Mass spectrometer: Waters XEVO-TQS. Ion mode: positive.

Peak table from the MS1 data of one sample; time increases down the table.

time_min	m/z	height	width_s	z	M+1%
2.46	140.666	3.2e6	10	-	-
2.46	142.459	3.0e6	34	-	-
2.47	171.021	3.2e6	11	-	-
2.47	278.666	3.1e6	7	-	-
2.47	218.985	2.7e6	6	-	-
2.47	184.469	2.5e6	9	-	-
2.47	508.401	2.1e6	10	-	-
2.49	149.248	5.4e6	19	-	-
2.49	148.607	4.0e6	59	-	-
2.49	132.149	3.4e6	15	-	-
2.49	278.602	3.3e6	7	-	-
2.49	183.509	3.1e6	21	-	-
2.49	156.932	3.0e6	17	-	-
2.49	130.740	3.0e6	111	-	-
2.49	156.036	2.9e6	13	-	-
2.49	156.804	2.7e6	27	-	-
2.49	182.868	2.2e6	6	-	-
2.51	198.750	4.0e6	72	-	-
2.51	113.192	2.5e6	21	-	-
2.51	85.269	2.4e6	22	-	-
2.51	114.665	2.3e6	9	-	-
2.51	199.390	2.0e6	11	-	-
2.52	140.986	3.6e6	67	-	-
2.52	162.120	2.6e6	7	-	-
2.52	159.750	2.5e6	13	-	-
2.52	257.022	2.4e6	9	-	-
2.52	133.173	2.3e6	14	-	-
2.52	130.292	2.1e6	14	-	-
2.52	119.020	2.1e6	9	-	-
2.54	279.370	4.3e6	54	-	-
2.54	165.770	2.6e6	11	-	-
2.54	130.996	2.4e6	15	-	-
2.54	142.523	2.2e6	15	-	-
2.56	156.676	2.9e6	21	-	-
2.56	199.454	2.6e6	7	-	-
2.56	182.932	2.5e6	19	-	-
2.56	114.857	2.1e6	9	-	-
2.57	159.814	2.8e6	8	-	-
2.57	100.128	2.3e6	15	-	-
2.57	87.575	2.3e6	28	-	-
2.57	156.548	2.0e6	8	-	-
2.57	144.701	1.9e6	9	-	-
2.59	130.804	3.1e6	47	-	-
2.59	218.665	3.1e6	7	-	-
2.59	257.214	2.2e6	7	-	-
2.59	159.430	2.2e6	7	-	-
2.59	130.676	1.8e6	6	-	-
2.59	185.174	1.8e6	10	-	-
2.61	98.206	4.2e6	59	-	-
2.61	143.932	3.8e6	189	-	-
2.61	199.326	3.5e6	35	-	-
2.61	143.676	2.7e6	43	-	-
2.61	131.252	2.5e6	9	-	-
2.62	61.124	4.4e6	114	-	-
2.62	128.050	4.3e6	171	-	-
2.62	148.863	4.2e6	105	-	-
2.62	85.013	3.2e6	75	-	-
2.62	218.921	3.1e6	25	-	-
2.62	88.279	3.1e6	11	-	-
2.62	161.863	2.6e6	8	-	-
2.62	219.049	2.5e6	15	-	-
2.62	134.070	2.4e6	16	-	-
2.62	183.252	2.3e6	16	-	-
2.62	99.999	2.3e6	10	-	-
2.64	56.129	3.2e6	23	-	-
2.64	73.485	2.8e6	16	-	-
2.64	163.144	2.2e6	6	-	-
2.64	127.602	1.9e6	8	-	-
2.64	143.548	1.8e6	6	-	-
2.66	131.829	2.6e6	12	-	-
2.66	131.764	2.5e6	12	-	-
2.66	132.341	2.4e6	26	-	-
2.66	103.970	2.4e6	9	-	-
2.66	120.941	2.3e6	7	-	-
2.66	201.055	1.8e6	7	-	-
2.67	60.548	2.9e6	27	-	-
2.67	74.894	2.8e6	7	-	-
2.67	183.188	2.7e6	16	-	-
2.67	127.666	2.7e6	14	-	-
2.67	96.861	2.5e6	13	-	-
2.67	132.789	1.8e6	5	-	-
2.69	97.182	2.7e6	22	-	-
2.69	279.434	2.7e6	25	-	-
2.69	132.021	2.7e6	11	-	-
2.69	143.996	2.5e6	20	-	-
2.69	183.124	2.5e6	29	-	-
2.69	162.056	2.5e6	23	-	-
2.69	114.986	2.3e6	9	-	-
2.69	55.809	2.2e6	21	-	-
2.69	130.612	2.1e6	10	-	-
2.71	115.690	3.1e6	35	-	-
2.71	56.001	3.0e6	21	-	-
2.71	118.380	2.9e6	23	-	-
2.71	84.757	2.9e6	17	-	-
2.71	130.227	2.3e6	6	-	-
2.71	97.053	2.1e6	25	-	-
2.72	60.420	5.1e6	177	-	-
2.72	132.277	2.7e6	19	-	-
2.72	156.676	2.7e6	9	-	-
2.72	157.125	2.1e6	20	-	-
2.74	56.257	2.7e6	11	-	-
2.74	165.962	2.7e6	11	-	-
2.74	257.086	2.6e6	10	-	-
2.74	104.162	2.4e6	5	-	-
2.74	96.797	2.4e6	29	-	-
2.74	171.021	2.3e6	10	-	-
2.74	203.104	2.1e6	13	-	-
2.74	156.100	1.8e6	10	-	-
2.76	88.151	3.3e6	104	-	-
2.76	165.450	2.9e6	41	-	-
2.76	182.740	2.8e6	17	-	-
2.76	106.212	2.8e6	13	-	-
2.76	88.344	2.5e6	8	-	-
2.76	130.868	2.4e6	11	-	-
2.77	144.252	3.6e6	32	-	-
2.77	87.767	3.4e6	46	-	-
2.77	159.814	3.3e6	7	-	-
2.77	218.729	3.1e6	7	-	-
2.77	177.489	2.9e6	19	-	-
2.77	144.893	2.7e6	77	-	-
2.77	106.020	2.5e6	20	-	-
2.77	199.390	2.4e6	5	-	-
2.77	55.873	2.4e6	22	-	-
2.77	99.743	2.1e6	4	-	-
2.79	161.479	3.8e6	23	-	-
2.79	58.499	3.6e6	71	-	-
2.79	131.124	2.8e6	36	-	-
2.79	159.686	2.1e6	7	-	-
2.79	106.340	2.0e6	5	-	-
2.81	115.626	2.7e6	13	-	-
2.81	161.607	2.3e6	12	-	-
2.81	87.639	2.2e6	14	-	-
2.82	278.666	4.0e6	30	-	-
2.82	143.612	3.4e6	17	-	-
2.82	507.825	3.4e6	35	-	-
2.82	98.334	2.8e6	12	-	-
2.82	144.765	2.4e6	10	-	-
2.82	121.582	1.9e6	7	-	-
2.84	87.447	4.0e6	46	-	-
2.84	131.188	3.5e6	17	-	-
2.84	179.154	2.3e6	8	-	-
2.86	60.804	4.0e6	153	-	-
2.86	130.996	3.4e6	8	-	-
2.86	88.087	3.2e6	88	-	-
2.86	84.949	2.3e6	4	-	-
2.86	105.763	2.3e6	15	-	-
2.86	170.829	2.1e6	6	-	-
2.86	96.989	2.1e6	17	-	-
2.86	88.279	1.9e6	6	-	-
2.87	144.124	3.5e6	70	-	-
2.87	85.141	3.5e6	19	-	-
2.87	84.885	3.4e6	69	-	-
2.87	130.227	3.0e6	13	-	-
2.87	85.013	2.9e6	37	-	-
2.87	119.084	2.5e6	15	-	-
2.87	179.026	2.5e6	7	-	-
2.87	55.745	2.5e6	25	-	-
2.87	199.454	2.2e6	9	-	-
2.87	143.420	1.8e6	6	-	-
2.89	143.804	3.4e6	105	-	-
2.89	112.808	3.2e6	27	-	-
2.89	127.986	2.8e6	37	-	-
2.89	144.316	2.7e6	12	-	-
2.89	176.528	2.2e6	12	-	-
2.91	141.243	2.8e6	14	-	-
2.91	141.307	2.3e6	12	-	-
2.91	508.209	2.2e6	19	-	-
2.92	127.794	3.8e6	78	-	-
2.92	133.045	3.1e6	10	-	-
2.92	140.666	3.0e6	33	-	-
2.92	133.109	2.9e6	12	-	-
2.92	183.060	2.8e6	7	-	-
2.92	156.932	2.7e6	14	-	-
2.92	119.148	2.7e6	10	-	-
2.92	219.305	2.3e6	14	-	-
2.92	155.716	1.8e6	9	-	-
2.94	161.927	3.6e6	20	-	-
2.94	141.178	3.5e6	153	-	-
2.94	155.780	3.0e6	6	-	-
2.94	160.519	3.0e6	35	-	-
2.94	130.676	2.9e6	16	-	-
2.94	160.262	2.5e6	10	-	-
2.94	218.729	2.5e6	7	-	-
2.96	184.405	3.8e6	72	-	-
2.96	131.957	3.5e6	39	-	-
2.96	148.543	3.2e6	113	-	-
2.96	183.252	2.8e6	15	-	-
2.96	97.630	2.6e6	30	-	-
2.96	106.276	2.4e6	18	-	-
2.96	113.192	2.3e6	14	-	-
2.96	183.316	2.2e6	11	-	-
2.96	121.262	1.9e6	9	-	-
2.97	257.022	2.7e6	11	-	-
2.97	129.971	2.5e6	50	-	-
2.97	133.814	2.3e6	10	-	-
2.99	105.956	2.8e6	13	-	-
2.99	159.942	2.7e6	5	-	-
2.99	56.193	2.5e6	13	-	-
2.99	148.479	2.3e6	8	-	-
2.99	219.113	2.1e6	7	-	-
